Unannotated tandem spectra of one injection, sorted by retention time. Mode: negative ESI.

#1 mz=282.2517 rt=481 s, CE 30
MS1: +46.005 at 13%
59.5110 8
63.0852 7
63.8823 6
66.6666 7
153.5451 6
162.2039 7
282.2524 100

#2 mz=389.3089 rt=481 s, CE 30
59.0138 100
80.2503 7
97.4086 7
100.5516 7
111.4535 6
238.5488 6
258.8250 7
273.1879 8

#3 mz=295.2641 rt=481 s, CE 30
86.3722 9
105.2594 10
238.8457 10
295.2650 100

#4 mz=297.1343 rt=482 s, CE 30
139.1522 100

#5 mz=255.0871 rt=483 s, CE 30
255.1231 1
255.1600 2
255.1966 14
255.2324 100
255.2602 1

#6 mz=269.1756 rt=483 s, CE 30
107.0873 32
269.1760 100

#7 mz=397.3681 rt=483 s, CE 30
101.0773 5
119.0443 5
126.0976 5
174.7971 5
247.2365 5
351.3659 11
397.3714 100

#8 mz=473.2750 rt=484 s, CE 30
59.0139 47
87.0088 12
433.2173 9
473.2816 100

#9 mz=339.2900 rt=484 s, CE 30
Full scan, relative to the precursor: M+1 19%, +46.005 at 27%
69.9516 6
73.8853 6
82.0536 6
339.2884 100

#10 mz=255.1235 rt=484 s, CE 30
130.1427 76
255.1246 100

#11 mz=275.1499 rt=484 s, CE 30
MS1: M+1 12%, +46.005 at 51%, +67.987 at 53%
59.0139 98
87.0090 31
143.0713 66
275.1520 100

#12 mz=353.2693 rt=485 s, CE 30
58.4806 59
58.6211 65
73.9494 53
78.4264 55
89.1682 74
96.7139 56
122.6129 59
189.6098 50
353.2660 100

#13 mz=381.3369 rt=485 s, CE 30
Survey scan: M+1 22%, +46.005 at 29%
76.9644 99
104.0969 98
135.9043 100

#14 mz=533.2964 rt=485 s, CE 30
57.0346 74
59.0138 100
78.6803 65
135.5545 73
442.5939 63
451.9496 62

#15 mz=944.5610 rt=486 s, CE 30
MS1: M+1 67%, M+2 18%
141.0169 100
142.0065 5
258.9665 5
301.2167 6
506.6573 5

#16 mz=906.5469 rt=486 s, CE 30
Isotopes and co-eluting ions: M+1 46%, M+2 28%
96.0575 5
141.0168 100
177.1548 4
301.2184 8

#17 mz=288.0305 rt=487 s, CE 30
59.0138 100
185.9619 4
203.9725 10
227.9739 13
228.9794 2

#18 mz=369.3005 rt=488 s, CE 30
58.4334 22
59.0138 63
66.7670 20
70.4513 22
76.6327 22
118.4588 27
369.2978 100

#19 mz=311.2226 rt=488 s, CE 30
311.2210 1
311.2957 100
311.3682 1

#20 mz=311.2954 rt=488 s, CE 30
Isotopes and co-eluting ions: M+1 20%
311.1999 1
311.2207 1
311.2957 100

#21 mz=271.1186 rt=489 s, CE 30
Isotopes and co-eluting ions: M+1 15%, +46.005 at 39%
59.0139 40
87.0087 26
129.0567 21
227.1299 27
271.1209 100

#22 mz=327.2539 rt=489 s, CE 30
59.0140 100
87.0089 66
309.2443 62

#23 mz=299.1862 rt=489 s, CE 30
59.0138 86
87.0091 54
208.7540 35
299.1887 100

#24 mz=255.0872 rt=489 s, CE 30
87.0086 95
255.0892 100

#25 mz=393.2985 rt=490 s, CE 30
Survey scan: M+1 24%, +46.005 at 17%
59.0138 15
82.0966 6
311.2957 100
393.2985 20

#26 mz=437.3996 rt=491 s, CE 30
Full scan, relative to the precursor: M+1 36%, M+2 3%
62.8449 1
85.6961 1
179.1146 1
437.4006 100

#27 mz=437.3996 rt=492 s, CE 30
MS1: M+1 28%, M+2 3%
95.6787 42
100.6442 43
111.9236 44
140.9156 42
147.7339 43
176.4167 49
437.4041 100

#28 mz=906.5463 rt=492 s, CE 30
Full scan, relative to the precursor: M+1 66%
141.0170 100
226.9865 12
690.7855 16
872.6330 13

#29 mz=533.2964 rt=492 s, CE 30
97.0659 100
134.3698 87
156.7231 83
302.3392 76

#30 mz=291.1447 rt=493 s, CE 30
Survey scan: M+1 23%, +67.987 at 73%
59.0140 100
61.9884 45
69.1171 37
89.4590 39
154.1341 33

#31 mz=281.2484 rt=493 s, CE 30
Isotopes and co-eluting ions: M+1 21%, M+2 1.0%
99.0761 1
281.2485 100

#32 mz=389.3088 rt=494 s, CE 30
57.0344 6
59.0138 100
87.0086 10
99.0453 6

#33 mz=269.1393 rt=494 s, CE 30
146.1213 57
269.1417 100

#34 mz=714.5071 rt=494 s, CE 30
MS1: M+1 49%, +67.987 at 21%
295.2643 100
317.3236 15
491.9306 15
714.5032 68

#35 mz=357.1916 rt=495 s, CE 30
59.0138 100
87.0089 54
252.1568 29
273.7295 30
340.7465 25
357.1880 63

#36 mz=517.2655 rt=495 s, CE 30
59.0139 100
113.9394 47
146.8196 42
237.7976 44

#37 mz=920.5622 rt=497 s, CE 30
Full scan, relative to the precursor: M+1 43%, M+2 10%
99.0516 5
141.0168 100
251.9599 5
445.0358 6
659.5204 7
697.2662 5

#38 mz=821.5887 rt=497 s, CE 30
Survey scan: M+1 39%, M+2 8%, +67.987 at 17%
99.0086 100
301.2184 3

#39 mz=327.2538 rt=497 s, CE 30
59.0139 50
87.0091 22
99.0458 17
126.0817 15
127.0413 17
156.0611 15
309.2455 17
327.2563 100

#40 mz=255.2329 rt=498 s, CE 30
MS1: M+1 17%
87.0084 1
255.2325 100

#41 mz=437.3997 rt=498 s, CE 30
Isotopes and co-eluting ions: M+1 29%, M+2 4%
284.7497 1
411.4203 1
437.4006 100

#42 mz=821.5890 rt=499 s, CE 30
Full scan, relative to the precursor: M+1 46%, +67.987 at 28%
99.0086 100
100.0124 9
301.2218 3
554.3178 3

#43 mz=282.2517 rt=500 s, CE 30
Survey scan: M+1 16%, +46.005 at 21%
79.8983 6
83.0499 7
125.9338 8
170.9685 7
282.2518 100

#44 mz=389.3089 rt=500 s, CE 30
57.0344 8
59.0139 100
87.0084 9
142.1119 6

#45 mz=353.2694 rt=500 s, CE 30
50.5319 69
60.4504 58
85.7940 62
181.6544 64
182.4356 65
341.4489 63
353.2643 100

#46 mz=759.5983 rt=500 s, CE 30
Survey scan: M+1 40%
167.0145 8
255.8212 7
277.2153 34
279.2344 24
280.2366 9
293.2142 9
303.2329 100
305.2488 86
314.8167 9
356.1072 8
426.6703 8
685.5293 16

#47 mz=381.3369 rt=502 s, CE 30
53.7606 15
54.7635 12
73.6372 12
74.4895 12
205.8490 13
381.3416 100

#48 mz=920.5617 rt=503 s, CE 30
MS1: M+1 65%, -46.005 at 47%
110.8543 8
117.1218 7
141.0168 100
450.4532 9
470.0794 8
565.5759 7

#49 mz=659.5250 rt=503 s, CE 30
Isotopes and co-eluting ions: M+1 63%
91.6459 6
188.6792 6
357.3123 6
659.5267 100

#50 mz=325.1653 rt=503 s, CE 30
281.2131 100

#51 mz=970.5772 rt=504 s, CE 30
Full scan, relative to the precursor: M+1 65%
141.0167 100
257.0276 3
305.2478 5
361.1264 3

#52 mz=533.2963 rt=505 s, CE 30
56.9479 53
59.0140 100
97.0662 59
197.1904 51
337.3122 52
453.9883 53
459.2716 51
520.6663 53

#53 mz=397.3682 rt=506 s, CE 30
59.0702 6
174.1663 6
351.3636 13
397.3728 100

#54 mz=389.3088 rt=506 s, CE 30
57.0348 9
59.0138 100
74.8025 6
74.8085 7
78.6640 6
94.6025 6
106.3443 6
156.2608 7
358.9923 8

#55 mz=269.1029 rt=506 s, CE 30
248.8149 100

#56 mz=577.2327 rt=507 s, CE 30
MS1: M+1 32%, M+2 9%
191.9571 9
465.2271 11
493.1378 73
494.1416 13
561.2012 100
562.1964 19
577.2376 42

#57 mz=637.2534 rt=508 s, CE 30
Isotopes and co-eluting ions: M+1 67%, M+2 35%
402.8335 22
454.8150 23
493.1405 69
561.1995 100
577.2315 85

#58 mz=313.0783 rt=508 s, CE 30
59.0138 22
91.0219 100
214.9374 4
297.0475 5

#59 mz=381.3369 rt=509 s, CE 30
57.9171 10
78.1056 9
107.8843 9
166.0872 9
188.1098 10
379.4163 10
381.3398 100

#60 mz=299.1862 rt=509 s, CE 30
59.0138 100
87.0086 49
97.0663 34
115.8824 28
217.0034 30
299.1890 65

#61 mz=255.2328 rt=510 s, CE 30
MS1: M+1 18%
255.1238 1
255.1605 1
255.1967 13
255.2324 100
255.2602 1

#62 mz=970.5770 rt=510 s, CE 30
141.0168 100
202.9888 3
205.1917 3
301.2166 4
305.2485 5
939.2339 4

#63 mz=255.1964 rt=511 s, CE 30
133.0497 4
255.1966 100

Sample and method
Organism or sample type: Caenorhabditis elegans
Acquired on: Thermo Orbitrap ID-X Tribrid
Method: negative mode lipidomics, C18
Medium: NGM plates with OP50, 51 mM NaCl
Time: day 1 adult
Material: whole worms (day 1 adults)
Genotype: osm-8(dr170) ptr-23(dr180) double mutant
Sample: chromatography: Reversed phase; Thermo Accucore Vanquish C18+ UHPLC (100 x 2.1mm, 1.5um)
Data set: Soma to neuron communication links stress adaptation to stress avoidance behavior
